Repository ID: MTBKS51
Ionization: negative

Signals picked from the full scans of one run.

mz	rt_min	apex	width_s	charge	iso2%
165.049	4.90	1.3e2	5	-	-
1073.130	4.90	1.1e2	4	1	44
728.057	4.90	9.8e1	4	1	-
445.109	4.90	8.9e1	10	-	-
209.039	4.90	8.4e1	4	-	-
1070.111	4.90	6.5e1	4	-	-
147.044	4.90	6.1e1	5	-	-
338.062	4.90	6.1e1	5	-	-
223.508	4.90	5.8e1	2	-	-
180.073	4.90	4.8e1	4	-	-
768.033	4.90	4.7e1	6	-	-
1041.174	4.90	3.9e1	4	-	-
649.168	4.90	3.8e1	5	-	-
357.129	4.90	3.7e1	5	-	-
1466.108	4.90	3.7e1	2	-	-
742.057	4.90	3.6e1	3	-	-
677.121	4.91	2.0e3	5	1	22
517.126	4.91	1.7e2	5	-	-
222.050	4.91	1.7e2	4	-	-
401.118	4.91	1.5e2	4	1	-
455.992	4.91	9.0e1	5	-	-
163.039	4.91	8.7e1	5	-	-
445.101	4.91	7.0e1	4	-	-
665.122	4.91	6.8e1	5	1	-
729.053	4.91	6.1e1	4	-	-
748.046	4.91	5.8e1	5	-	-
166.059	4.91	5.6e1	3	-	-
695.138	4.91	5.1e1	5	-	-
178.060	4.91	5.1e1	9	-	-
562.122	4.91	4.3e1	3	-	-
764.045	4.91	4.2e1	4	-	-
427.093	4.92	3.8e2	8	1	-
401.122	4.92	1.2e2	7	1	-
483.987	4.93	2.6e2	6	1	-
438.985	4.97	1.3e2	4	-	-
533.167	4.97	7.0e1	4	-	-
525.993	4.98	5.6e1	3	-	-
463.930	4.98	5.1e1	11	-	-
134.018	4.98	4.8e1	5	-	-
133.011	4.99	5.7e2	9	1	-
164.042	4.99	5.7e2	5	-	-
392.982	4.99	3.9e1	6	-	-
357.127	5.07	1.1e2	4	-	-
137.007	5.07	5.1e1	15	-	-
519.178	5.07	4.8e1	4	-	-
207.026	5.11	6.9e1	5	-	-
119.048	5.11	4.1e1	5	-	-
469.204	5.12	5.9e1	3	-	-
462.083	5.29	8.8e2	5	1	20
478.079	5.29	6.3e2	5	1	19
137.006	5.32	3.8e1	6	-	-
223.056	5.34	3.5e1	4	-	-
837.311	5.36	6.2e1	4	-	-
500.149	5.41	4.9e1	5	-	-
591.158	5.43	1.3e3	5	1	8
736.082	5.43	7.4e1	5	-	-
677.118	5.43	4.5e1	10	1	-
690.084	5.43	4.5e1	4	-	-
116.927	5.48	5.8e1	62	-	-
508.090	5.72	7.4e1	6	-	-
492.098	5.72	4.0e1	5	-	-
591.161	5.75	4.5e2	6	1	9
807.292	5.76	3.9e1	6	1	-
591.156	5.88	3.8e1	5	-	-
851.326	5.92	6.8e1	3	1	-
137.007	5.94	5.2e1	55	-	-
519.307	5.94	3.5e1	5	-	-
835.338	5.98	7.6e1	7	-	-
835.328	5.99	6.9e1	5	-	-
476.084	6.00	3.8e3	5	-	-
492.092	6.00	1.4e3	8	1	-
477.099	6.00	1.1e3	7	-	-
478.097	6.00	1.0e3	7	1	8
575.015	6.00	1.7e2	7	1	21
591.168	6.00	8.0e1	7	-	-
547.020	6.00	4.2e1	7	-	-
494.095	6.05	2.7e2	8	-	-
591.012	6.05	5.6e1	6	-	-
592.169	6.06	3.7e1	2	-	-
591.161	6.17	9.2e1	12	-	-
821.311	6.19	5.9e1	3	-	-
821.320	6.22	4.9e1	6	1	-
137.006	6.25	4.0e1	6	-	-
591.165	6.27	7.4e1	8	1	-
519.317	6.31	4.2e1	7	1	-
640.101	6.37	3.5e1	7	-	-
137.006	6.47	3.8e1	5	-	-
137.008	6.82	4.8e1	30	-	-
137.008	7.48	4.3e1	36	-	-
137.007	8.13	4.3e1	66	-	-
116.926	8.22	1.1e2	141	-	-
115.919	8.35	3.5e1	19	-	-
125.873	8.52	3.6e1	22	-	-
115.920	8.68	3.7e1	13	-	-
115.918	8.95	4.2e1	17	-	-
531.087	8.96	3.8e1	16	-	-
530.081	8.98	1.4e2	9	-	-
530.085	9.13	6.5e1	6	-	-
530.079	9.14	8.8e1	13	-	-
137.006	9.14	3.6e1	23	-	-
